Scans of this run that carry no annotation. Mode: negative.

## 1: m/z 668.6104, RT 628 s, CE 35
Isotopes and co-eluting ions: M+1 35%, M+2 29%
92.098(83)
101.022(100)
178.121(96)
196.108(96)
226.830(82)
313.132(93)
423.175(96)
527.013(89)

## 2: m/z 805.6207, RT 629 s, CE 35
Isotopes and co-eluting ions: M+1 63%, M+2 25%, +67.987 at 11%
100.933(72)
115.920(48)
130.983(15)
158.975(100)
418.777(4)
472.001(4)
508.163(4)
509.150(5)
628.522(29)
629.521(33)
630.521(50)
762.618(83)

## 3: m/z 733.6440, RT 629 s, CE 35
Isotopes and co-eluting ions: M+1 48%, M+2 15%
84.008(36)
87.947(7)
131.003(8)
164.206(12)
192.068(13)
260.006(12)
292.840(13)
308.676(15)
336.759(14)
381.108(13)
442.069(14)
465.269(14)
627.518(91)
648.627(56)
687.440(17)
687.576(100)
711.310(15)

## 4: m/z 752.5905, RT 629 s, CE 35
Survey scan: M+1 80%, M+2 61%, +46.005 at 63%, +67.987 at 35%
88.890(11)
102.956(100)
102.959(20)
143.921(18)
156.899(20)
157.055(17)
157.063(18)
158.014(22)
174.098(23)
189.963(19)
446.954(27)
706.500(43)

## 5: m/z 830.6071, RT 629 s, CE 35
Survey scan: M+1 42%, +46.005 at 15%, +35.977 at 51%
89.875(8)
94.082(9)
94.890(9)
112.985(100)
114.030(10)
116.043(10)
132.170(14)
140.056(12)
185.075(15)
196.169(14)
212.164(15)
249.791(15)
697.234(19)
794.557(22)

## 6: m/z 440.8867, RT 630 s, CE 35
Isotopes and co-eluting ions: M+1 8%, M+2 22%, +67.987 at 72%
146.960(24)
174.955(100)
196.777(3)
294.015(4)
304.913(83)
305.206(3)

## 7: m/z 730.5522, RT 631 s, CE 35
134.163(5)
138.974(6)
302.803(6)
324.873(5)
375.240(6)
388.843(7)
462.289(69)
552.339(72)
554.318(10)
594.386(45)
643.760(6)
653.425(6)
684.436(100)

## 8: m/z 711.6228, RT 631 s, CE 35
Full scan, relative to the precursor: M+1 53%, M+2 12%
139.844(20)
173.175(20)
174.956(77)
270.110(19)
304.915(100)
440.890(27)
531.180(24)
571.737(22)

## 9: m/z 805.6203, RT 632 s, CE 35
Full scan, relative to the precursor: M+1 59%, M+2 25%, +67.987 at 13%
100.933(15)
113.011(4)
115.920(13)
121.077(3)
133.977(4)
158.975(16)
262.098(5)
279.082(6)
290.925(5)
314.894(6)
353.244(5)
535.779(6)
549.313(5)
565.239(6)
608.258(6)
627.518(6)
628.521(40)
629.521(40)
630.521(87)
672.528(8)
759.581(6)
761.613(7)
762.618(100)

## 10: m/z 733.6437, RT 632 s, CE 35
84.008(7)
100.950(8)
106.023(7)
106.973(10)
108.969(8)
115.897(8)
120.905(9)
175.904(12)
437.935(15)
627.518(91)
687.437(26)
687.576(100)

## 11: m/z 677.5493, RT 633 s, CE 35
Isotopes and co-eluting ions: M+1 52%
153.955(1)
169.096(1)
209.059(1)
267.269(1)
365.247(3)
389.247(3)
425.268(1)
677.549(100)

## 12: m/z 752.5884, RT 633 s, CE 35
107.007(56)
112.985(60)
121.160(57)
127.022(63)
128.065(59)
136.031(60)
148.152(66)
148.981(64)
174.954(69)
217.887(78)
218.085(78)
269.817(83)
439.658(86)
443.487(91)
609.666(100)
641.601(86)

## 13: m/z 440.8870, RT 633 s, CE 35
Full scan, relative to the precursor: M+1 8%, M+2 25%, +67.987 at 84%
107.031(3)
124.845(3)
146.961(30)
174.955(100)
189.008(3)
304.913(85)

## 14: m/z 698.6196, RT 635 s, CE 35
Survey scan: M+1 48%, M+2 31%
98.076(30)
106.975(44)
135.819(34)
299.018(33)
698.623(100)

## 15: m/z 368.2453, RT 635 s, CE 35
87.916(19)
224.076(30)
296.097(51)
324.092(100)

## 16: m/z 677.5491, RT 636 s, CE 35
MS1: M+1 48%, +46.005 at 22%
106.933(10)
281.131(8)
358.028(10)
365.247(10)
588.467(8)
677.549(100)

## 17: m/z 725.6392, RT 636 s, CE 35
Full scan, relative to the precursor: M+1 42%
94.862(92)
137.066(84)
259.810(89)
268.208(82)
353.759(97)
355.744(100)
374.287(86)
401.112(80)
442.261(92)
547.838(86)
569.133(85)
607.540(99)

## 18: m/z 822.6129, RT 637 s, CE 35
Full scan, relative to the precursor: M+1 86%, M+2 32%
100.933(47)
115.920(49)
125.030(38)
132.887(34)
158.974(100)
190.806(45)
268.761(49)
602.571(54)

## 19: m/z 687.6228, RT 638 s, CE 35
87.962(72)
95.936(77)
127.027(75)
185.021(75)
243.130(73)
304.026(74)
435.301(81)
453.977(82)
687.619(100)

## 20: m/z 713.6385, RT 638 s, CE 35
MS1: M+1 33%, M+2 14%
112.101(73)
175.820(76)
413.821(78)
462.775(79)
478.163(73)
487.779(100)
517.939(75)
667.413(94)

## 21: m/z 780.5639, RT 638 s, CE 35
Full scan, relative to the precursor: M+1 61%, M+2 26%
99.115(20)
102.968(25)
106.091(24)
106.886(25)
112.985(28)
117.143(29)
120.950(30)
194.957(45)
280.850(43)
284.339(40)
304.912(100)
427.099(42)
466.891(50)
619.675(42)

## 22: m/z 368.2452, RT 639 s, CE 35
80.957(27)
142.889(33)
224.076(80)
260.945(31)
263.139(28)
324.092(100)

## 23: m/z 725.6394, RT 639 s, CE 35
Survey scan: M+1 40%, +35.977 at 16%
107.033(95)
166.100(74)
174.091(72)
198.911(82)
229.099(71)
246.017(75)
268.109(77)
417.511(94)
581.041(100)
616.624(89)
620.181(85)

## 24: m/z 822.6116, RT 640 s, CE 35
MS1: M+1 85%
100.933(100)
106.934(52)
109.116(51)
144.833(63)
319.302(79)
328.729(80)
335.342(81)
343.710(85)
386.835(98)
773.277(99)

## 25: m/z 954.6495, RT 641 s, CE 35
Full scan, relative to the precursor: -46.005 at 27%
143.054(3)
148.959(4)
153.826(3)
180.989(4)
183.005(4)
199.193(4)
224.283(4)
227.797(4)
305.695(4)
776.545(6)
777.543(33)
802.567(5)
819.582(19)
909.646(100)

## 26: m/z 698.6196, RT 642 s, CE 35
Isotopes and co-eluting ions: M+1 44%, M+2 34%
118.061(52)
123.034(51)
127.037(58)
191.007(55)
348.965(52)
698.622(100)

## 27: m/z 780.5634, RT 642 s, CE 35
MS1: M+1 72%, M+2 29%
180.062(39)
283.051(49)
304.912(100)
315.850(46)
357.905(47)
388.348(45)
406.382(56)
462.060(48)
550.554(57)
646.312(52)

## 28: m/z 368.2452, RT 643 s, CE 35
70.074(40)
70.101(36)
145.026(33)
147.188(40)
223.198(40)
224.076(96)
296.097(95)
324.092(100)
324.772(41)

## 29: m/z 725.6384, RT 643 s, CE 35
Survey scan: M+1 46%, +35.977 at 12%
88.098(73)
106.984(100)
373.719(83)
427.806(80)
430.436(75)
543.757(84)

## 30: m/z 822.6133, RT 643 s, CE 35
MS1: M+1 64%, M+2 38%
100.933(100)
101.923(59)
106.892(60)
108.141(54)
123.978(69)
136.868(81)
141.843(70)
153.189(79)
158.024(74)
189.885(88)
220.908(83)
277.722(93)
278.779(84)
295.686(99)
372.026(95)

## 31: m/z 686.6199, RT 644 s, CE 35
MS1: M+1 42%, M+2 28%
106.955(44)
163.087(30)
173.046(38)
207.878(34)
243.756(31)
248.723(32)
286.006(31)
324.986(30)
362.117(37)
448.311(33)
508.323(100)
586.549(39)
620.420(32)
640.421(56)

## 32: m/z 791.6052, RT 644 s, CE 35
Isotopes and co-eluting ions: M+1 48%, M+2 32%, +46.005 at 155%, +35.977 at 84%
100.966(4)
106.851(5)
126.135(6)
144.143(7)
198.864(8)
627.519(41)
655.550(100)
745.399(19)
745.600(70)

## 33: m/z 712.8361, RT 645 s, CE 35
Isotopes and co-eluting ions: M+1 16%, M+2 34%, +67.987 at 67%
146.961(18)
174.956(51)
243.064(12)
264.002(11)
289.699(11)
304.915(100)
329.200(11)
355.371(10)
372.902(35)
403.835(11)
426.876(10)
440.888(24)
470.848(11)
492.306(11)

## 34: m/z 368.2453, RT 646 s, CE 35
77.872(36)
125.004(35)
207.836(43)
224.076(56)
264.035(43)
296.097(100)
324.091(72)

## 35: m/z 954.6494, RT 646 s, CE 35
150.850(4)
254.711(5)
285.762(4)
292.983(4)
350.846(5)
391.852(4)
404.358(4)
483.557(5)
767.830(5)
776.546(7)
777.544(37)
819.581(23)
909.646(100)

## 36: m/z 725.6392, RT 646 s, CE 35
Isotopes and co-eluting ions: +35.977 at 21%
89.910(78)
95.005(86)
102.915(84)
124.877(96)
294.288(95)
329.232(84)
661.178(100)

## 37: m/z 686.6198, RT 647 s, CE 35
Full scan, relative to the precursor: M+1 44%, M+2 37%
90.948(31)
96.105(36)
106.926(35)
190.245(32)
278.913(39)
288.936(37)
432.095(33)
480.295(58)
508.324(100)
597.276(35)
640.422(58)

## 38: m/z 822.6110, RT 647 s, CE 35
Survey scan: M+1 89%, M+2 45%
94.008(48)
116.079(50)
127.840(61)
129.878(64)
142.818(63)
238.761(87)
301.200(99)
389.360(100)

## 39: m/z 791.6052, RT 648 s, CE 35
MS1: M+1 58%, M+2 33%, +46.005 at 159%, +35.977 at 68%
86.946(4)
105.925(6)
111.007(6)
156.181(7)
193.051(7)
221.139(8)
435.671(8)
456.787(9)
627.517(34)
655.549(100)
745.599(71)

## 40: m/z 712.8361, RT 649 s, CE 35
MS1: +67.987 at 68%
174.956(48)
185.126(11)
265.037(10)
284.958(11)
293.838(10)
304.915(100)
372.901(25)
440.889(34)
542.906(12)
588.203(12)
621.146(12)

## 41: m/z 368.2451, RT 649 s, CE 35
96.077(28)
199.044(34)
224.076(49)
263.790(29)
296.097(64)
324.092(100)
332.659(30)

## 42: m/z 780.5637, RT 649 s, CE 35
107.003(78)
109.027(49)
110.869(55)
115.117(47)
124.965(55)
174.955(100)
176.881(72)
219.871(82)
304.912(83)
341.093(68)
400.991(85)
437.817(84)

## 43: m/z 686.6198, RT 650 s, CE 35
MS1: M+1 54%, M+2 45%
119.059(28)
164.044(27)
172.850(28)
292.908(31)
353.829(29)
471.135(33)
508.326(100)
610.801(37)
640.423(95)

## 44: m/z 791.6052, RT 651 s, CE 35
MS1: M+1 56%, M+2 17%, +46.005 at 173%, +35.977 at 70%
103.915(5)
104.039(4)
149.834(6)
191.200(7)
204.221(7)
586.173(9)
627.520(27)
644.332(9)
655.550(100)
699.561(11)
745.600(81)

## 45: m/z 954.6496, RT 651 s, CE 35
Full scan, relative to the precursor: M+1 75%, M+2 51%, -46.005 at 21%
162.889(3)
174.178(3)
242.262(3)
264.069(4)
278.986(3)
309.352(3)
313.256(3)
350.882(3)
687.491(4)
776.544(4)
777.542(29)
819.582(19)
891.631(6)
909.646(100)

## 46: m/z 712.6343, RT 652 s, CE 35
106.976(33)
146.961(37)
168.948(25)
174.956(63)
244.255(35)
304.915(100)
440.889(29)
666.594(79)

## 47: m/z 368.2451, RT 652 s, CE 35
73.061(18)
137.843(20)
180.085(19)
184.176(18)
224.076(39)
268.064(21)
281.176(19)
296.096(41)
324.092(100)

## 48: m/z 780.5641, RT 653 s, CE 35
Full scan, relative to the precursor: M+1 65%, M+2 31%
88.987(29)
106.900(68)
106.905(35)
143.843(53)
169.939(56)
174.955(69)
203.871(59)
225.739(72)
276.959(62)
304.912(100)
312.991(66)
389.740(65)
510.700(68)
652.641(81)

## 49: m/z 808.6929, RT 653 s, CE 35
88.999(3)
100.063(3)
208.935(6)
242.977(6)
280.812(7)
382.146(8)
429.975(6)
578.252(6)
589.632(7)
628.521(37)
629.521(47)
630.522(100)
762.618(86)
768.805(7)

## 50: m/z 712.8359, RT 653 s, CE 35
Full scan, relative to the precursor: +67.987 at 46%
107.009(21)
174.956(60)
304.914(100)
372.901(24)
440.890(27)
666.593(64)

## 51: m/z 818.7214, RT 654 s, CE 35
98.035(13)
102.879(14)
106.931(22)
137.981(18)
144.048(15)
148.859(16)
179.174(20)
205.959(21)
253.216(40)
255.232(100)
281.247(54)
353.151(24)
448.139(29)
571.497(27)
574.714(25)
641.533(38)

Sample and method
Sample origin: Homo sapiens
Acquired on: Obitrap ID-X Tribrid
Study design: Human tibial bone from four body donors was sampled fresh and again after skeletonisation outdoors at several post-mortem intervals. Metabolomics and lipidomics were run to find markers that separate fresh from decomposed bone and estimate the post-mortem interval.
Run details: clinical group: deceased body donor; method: HILIC, negative ESI, metabolomics; decomposition stage: Skeletonised; material: tibial bone; time: 872 days post-mortem
Project: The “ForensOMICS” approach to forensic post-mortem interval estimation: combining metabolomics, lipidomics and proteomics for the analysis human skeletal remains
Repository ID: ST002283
